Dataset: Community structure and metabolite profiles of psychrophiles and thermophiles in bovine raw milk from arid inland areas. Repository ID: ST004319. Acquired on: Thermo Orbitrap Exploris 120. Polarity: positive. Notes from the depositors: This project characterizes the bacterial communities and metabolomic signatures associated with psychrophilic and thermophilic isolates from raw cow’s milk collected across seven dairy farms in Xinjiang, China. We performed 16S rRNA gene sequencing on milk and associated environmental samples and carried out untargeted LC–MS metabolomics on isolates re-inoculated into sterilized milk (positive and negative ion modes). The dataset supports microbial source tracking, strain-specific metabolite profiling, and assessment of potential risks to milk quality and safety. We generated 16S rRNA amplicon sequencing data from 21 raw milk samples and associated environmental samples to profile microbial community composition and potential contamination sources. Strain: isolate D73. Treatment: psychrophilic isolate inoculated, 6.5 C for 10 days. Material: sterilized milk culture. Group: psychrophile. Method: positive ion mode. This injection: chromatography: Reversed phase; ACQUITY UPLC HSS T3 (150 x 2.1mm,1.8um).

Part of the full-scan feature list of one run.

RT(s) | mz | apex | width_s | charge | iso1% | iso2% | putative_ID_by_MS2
420 | 312.327 | 2.3e7 | 9 | 1 | 22 | 3 |
420 | 358.981 | 3.0e6 | 3 | 1 | 12 | 54 |
420 | 887.659 | 1.2e6 | 9 | - | - | - |
420 | 847.812 | 5.7e5 | 1 | - | - | - |
421 | 324.290 | 6.6e5 | 3 | 1 | 31 | - |
421 | 448.291 | 3.5e6 | 3 | 1 | 26 | - |
421 | 217.035 | 8.1e5 | 2 | - | - | - |
421 | 545.339 | 6.7e5 | 16 | - | - | - |
421 | 273.097 | 1.5e6 | 3 | 1 | 18 | - | C12H17O7+
421 | 463.304 | 1.3e6 | 3 | 1 | 36 | - |
421 | 507.330 | 1.2e6 | 3 | - | - | - |
421 | 502.374 | 9.9e5 | 3 | - | - | - |
421 | 375.252 | 8.9e5 | 3 | 1 | 33 | - |
421 | 259.154 | 7.8e5 | 2 | - | - | - |
421 | 414.322 | 5.7e5 | 3 | - | - | - |
421 | 270.107 | 5.5e5 | 2 | - | - | - |
421 | 129.018 | 5.2e5 | 2 | - | - | - |
422 | 425.215 | 1.7e8 | 2 | 1 | 22 | 4 |
422 | 403.233 | 4.6e7 | 2 | 1 | 22 | 4 |
422 | 329.160 | 9.9e6 | 2 | 1 | 18 | 2 |
422 | 827.441 | 7.5e6 | 2 | 1 | 46 | 12 |
422 | 361.223 | 2.7e6 | 2 | 1 | 24 | - |
422 | 456.169 | 1.6e6 | 2 | 1 | 24 | - |
422 | 887.453 | 1.4e6 | 3 | - | - | - |
422 | 419.278 | 1.4e6 | 3 | 1 | 27 | - |
422 | 493.202 | 1.0e6 | 2 | 1 | 20 | - |
422 | 249.593 | 9.4e5 | 2 | 2 | 27 | - |
422 | 503.158 | 9.2e5 | 2 | - | - | - |
422 | 458.348 | 8.4e5 | 3 | - | - | - |
422 | 370.296 | 7.9e5 | 3 | - | - | - |
422 | 430.193 | 7.2e5 | 2 | 2 | 48 | - |
422 | 887.421 | 7.2e5 | 4 | 1 | 57 | - |
422 | 441.189 | 6.6e5 | 2 | - | - | - |
422 | 185.081 | 6.6e5 | 2 | - | - | - |
422 | 213.076 | 6.5e5 | 3 | - | - | - |
423 | 368.389 | 6.9e5 | 19 | - | - | - |
423 | 336.327 | 1.1e7 | 5 | 1 | 22 | - | C22H41NO [M+H]+
423 | 319.300 | 4.9e5 | 5 | - | - | - |
423 | 228.232 | 7.2e5 | 4 | - | - | - |
424 | 457.281 | 9.2e5 | 3 | - | - | - |
424 | 502.317 | 6.1e6 | 2 | 1 | 34 | 7 |
424 | 479.263 | 1.7e6 | 3 | 1 | 38 | - |
424 | 112.018 | 1.1e6 | 44 | - | - | - |
424 | 507.272 | 8.4e6 | 2 | 1 | 32 | 7 |
424 | 485.291 | 6.4e6 | 2 | 1 | 32 | 7 | C29H41O6+
424 | 295.173 | 1.2e6 | 3 | 1 | 20 | - |
424 | 528.333 | 1.0e6 | 3 | 1 | 54 | - |
424 | 109.522 | 6.4e5 | 11 | - | - | - |
424 | 203.180 | 5.7e5 | 3 | - | - | - |
425 | 530.348 | 4.5e6 | 3 | 1 | 48 | 13 | C31H48NO6+
425 | 308.259 | 1.2e6 | 3 | 1 | 24 | - | C19H34NO2+
425 | 487.324 | 7.9e5 | 5 | 1 | 33 | - |
425 | 526.396 | 8.5e5 | 4 | - | - | - |
425 | 399.273 | 6.9e5 | 6 | - | - | - |
425 | 438.343 | 6.4e5 | 5 | - | - | - |
426 | 298.311 | 2.4e6 | 5 | - | - | - | C19H40NO+
426 | 443.299 | 7.1e5 | 6 | 1 | 29 | - |
426 | 360.327 | 6.9e5 | 4 | 1 | 31 | - |
426 | 482.370 | 5.8e5 | 6 | 1 | 29 | - |
426 | 887.717 | 6.7e5 | 3 | - | - | - |
426 | 864.215 | 6.1e5 | 3 | - | - | - |
427 | 200.201 | 5.7e5 | 3 | - | - | - |
427 | 888.663 | 7.1e5 | 5 | 1 | 41 | - |
427 | 850.624 | 7.0e5 | 2 | - | - | - |
427 | 111.020 | 2.5e6 | 7 | - | - | - |
429 | 582.474 | 1.2e6 | 3 | 1 | 38 | - | C34H64NO6+
429 | 848.210 | 6.5e5 | 6 | - | - | - |
429 | 101.063 | 4.7e5 | 1 | - | - | - |
430 | 420.731 | 5.8e5 | 19 | - | - | - |
431 | 693.478 | 5.5e5 | 5 | - | - | - |
431 | 411.363 | 5.2e5 | 19 | - | - | - |
431 | 852.607 | 1.0e6 | 2 | - | - | - |
431 | 887.421 | 8.2e5 | 2 | - | - | - |
431 | 644.495 | 2.0e6 | 5 | 1 | 39 | - |
431 | 561.398 | 2.0e6 | 5 | 1 | 29 | - |
431 | 649.450 | 1.2e6 | 5 | 1 | 32 | - |
431 | 368.426 | 5.6e5 | 5 | - | - | - |
432 | 600.469 | 2.9e6 | 6 | 1 | 35 | 8 |
432 | 310.311 | 2.7e6 | 5 | 1 | 24 | - | C20H40NO+
432 | 556.443 | 2.6e6 | 6 | 1 | 38 | 12 |
432 | 605.424 | 2.0e6 | 3 | 1 | 29 | - |
432 | 474.325 | 9.2e5 | 1 | - | - | - |
432 | 852.012 | 8.7e5 | 2 | - | - | - |
432 | 851.816 | 7.8e5 | 3 | - | - | - |
432 | 863.815 | 4.7e5 | 11 | - | - | - |
433 | 111.117 | 5.4e5 | 2 | - | - | - |
433 | 199.170 | 6.9e5 | 2 | - | - | - |
434 | 851.019 | 5.9e5 | 7 | - | - | - |
434 | 280.264 | 1.3e7 | 3 | 1 | 20 | 2 |
435 | 340.394 | 4.7e6 | 10 | 1 | 23 | - |
435 | 512.417 | 3.0e6 | 7 | 1 | 28 | - |
435 | 473.346 | 2.5e6 | 6 | 1 | 26 | - |
435 | 468.390 | 2.2e6 | 7 | 1 | 29 | - |
435 | 688.523 | 1.3e6 | 3 | 1 | 40 | - |
435 | 263.237 | 1.2e6 | 3 | - | - | - | C18H31O+
435 | 732.547 | 8.7e5 | 2 | 1 | 34 | - |
435 | 344.316 | 6.6e5 | 3 | - | - | - |
435 | 782.756 | 6.3e5 | 1 | - | - | - |
435 | 737.503 | 5.8e5 | 3 | 1 | 41 | - |
435 | 518.375 | 5.7e5 | 3 | - | - | - |
435 | 101.063 | 5.5e5 | 6 | - | - | - |
435 | 863.426 | 5.3e5 | 3 | - | - | - |
435 | 853.596 | 4.9e5 | 5 | - | - | - |
435 | 851.413 | 1.3e6 | 9 | - | - | - |
435 | 863.022 | 8.3e5 | 2 | - | - | - |
435 | 850.424 | 5.9e5 | 7 | - | - | - |
435 | 463.131 | 3.4e6 | 2 | 1 | 39 | 23 |
435 | 371.102 | 1.3e6 | 5 | 1 | 30 | 23 |
435 | 480.158 | 9.3e5 | 2 | - | - | - |
435 | 297.083 | 8.4e5 | 3 | - | - | - |
435 | 863.620 | 6.5e5 | 3 | - | - | - |
435 | 693.478 | 5.6e5 | 4 | - | - | - |
436 | 485.113 | 3.8e6 | 2 | 1 | 37 | 26 | C23H21F3N2NaO3S+
436 | 445.121 | 2.1e6 | 3 | 1 | 42 | 26 |
436 | 481.158 | 5.0e5 | 3 | - | - | - |
436 | 110.020 | 8.4e6 | 5 | - | - | - |
436 | 223.064 | 1.0e6 | 3 | - | - | - |
436 | 304.264 | 5.5e5 | 3 | - | - | - |
436 | 649.450 | 1.2e6 | 3 | 1 | 46 | - |
436 | 852.406 | 1.1e6 | 2 | 1 | 67 | - |
436 | 645.499 | 7.4e5 | 3 | - | - | - |
436 | 326.379 | 5.7e5 | 10 | - | - | - |
437 | 322.275 | 2.0e6 | 3 | 1 | 22 | - |
437 | 847.811 | 5.8e5 | 3 | - | - | - |
437 | 850.221 | 6.5e5 | 3 | - | - | - |
437 | 319.213 | 7.3e5 | 2 | - | - | - |
438 | 629.197 | 2.0e6 | 5 | - | - | - |
438 | 355.413 | 9.1e5 | 8 | - | - | - |
438 | 635.150 | 6.9e5 | 4 | 1 | 55 | - |
438 | 782.566 | 6.4e5 | 5 | - | - | - |
438 | 594.160 | 4.9e5 | 4 | - | - | - |
439 | 427.321 | 4.8e5 | 3 | - | - | - |
439 | 628.196 | 3.6e6 | 4 | - | - | - |
439 | 354.410 | 3.4e6 | 9 | - | - | - |
439 | 517.372 | 2.0e6 | 3 | - | - | - |
439 | 630.194 | 1.4e6 | 5 | 1 | 47 | 19 |
439 | 852.605 | 1.2e6 | 1 | - | - | - |
439 | 228.233 | 9.8e5 | 3 | - | - | - |
439 | 864.015 | 8.5e5 | 5 | - | - | - |
439 | 852.012 | 8.4e5 | 4 | - | - | - |
439 | 781.762 | 5.8e5 | 5 | - | - | - |
439 | 862.032 | 5.1e5 | 4 | - | - | - |
439 | 633.151 | 1.8e6 | 5 | 1 | 62 | - |
439 | 865.207 | 6.1e5 | 2 | - | - | - |
440 | 850.624 | 6.0e5 | 3 | - | - | - |
440 | 110.020 | 6.8e6 | 2 | - | - | - |
440 | 473.346 | 3.0e6 | 3 | 1 | 26 | - |
440 | 863.425 | 4.9e5 | 1 | - | - | - |
441 | 887.718 | 7.7e5 | 5 | - | - | - |
441 | 853.201 | 7.6e5 | 2 | - | - | - |
441 | 429.319 | 3.5e6 | 4 | 1 | 22 | - |
441 | 341.267 | 3.1e6 | 3 | 1 | 19 | - |
441 | 424.364 | 1.8e6 | 3 | 1 | 25 | - |
441 | 363.311 | 9.2e5 | 3 | - | - | - |
441 | 385.293 | 3.4e6 | 3 | 1 | 19 | - |
441 | 380.338 | 1.4e6 | 3 | 1 | 26 | - |
441 | 319.285 | 1.0e6 | 2 | 1 | 25 | - |
441 | 336.312 | 6.9e5 | 3 | - | - | - |
442 | 533.281 | 1.4e6 | 3 | 1 | 46 | - |
442 | 452.359 | 7.0e5 | 8 | 1 | 27 | - |
442 | 888.424 | 5.7e5 | 18 | - | - | - |
442 | 584.438 | 5.8e5 | 7 | - | - | - |
443 | 352.322 | 1.7e6 | 4 | - | - | - |
444 | 374.304 | 1.2e6 | 3 | - | - | - |
444 | 369.262 | 6.0e5 | 7 | - | - | - |
444 | 888.719 | 4.7e5 | 3 | - | - | - |
445 | 637.306 | 1.8e6 | 3 | 1 | 41 | - |
445 | 457.314 | 1.3e6 | 9 | 1 | 36 | - |
445 | 413.288 | 1.1e6 | 8 | 1 | 27 | - |
445 | 654.333 | 1.0e6 | 3 | - | - | - |
445 | 659.289 | 9.1e5 | 3 | 1 | 33 | - |
445 | 540.412 | 7.9e5 | 8 | - | - | - |
445 | 496.385 | 7.5e5 | 5 | - | - | - |
445 | 589.393 | 6.0e5 | 3 | 1 | 30 | - |
445 | 408.333 | 4.8e5 | 2 | - | - | - |
446 | 501.341 | 1.2e6 | 4 | - | - | - |
446 | 424.488 | 6.9e5 | 5 | - | - | - |
446 | 548.302 | 6.6e5 | 3 | - | - | - |
446 | 576.333 | 5.8e5 | 2 | - | - | - |
446 | 531.275 | 9.3e5 | 3 | 1 | 37 | - |
447 | 553.256 | 1.1e6 | 3 | 1 | 34 | - |
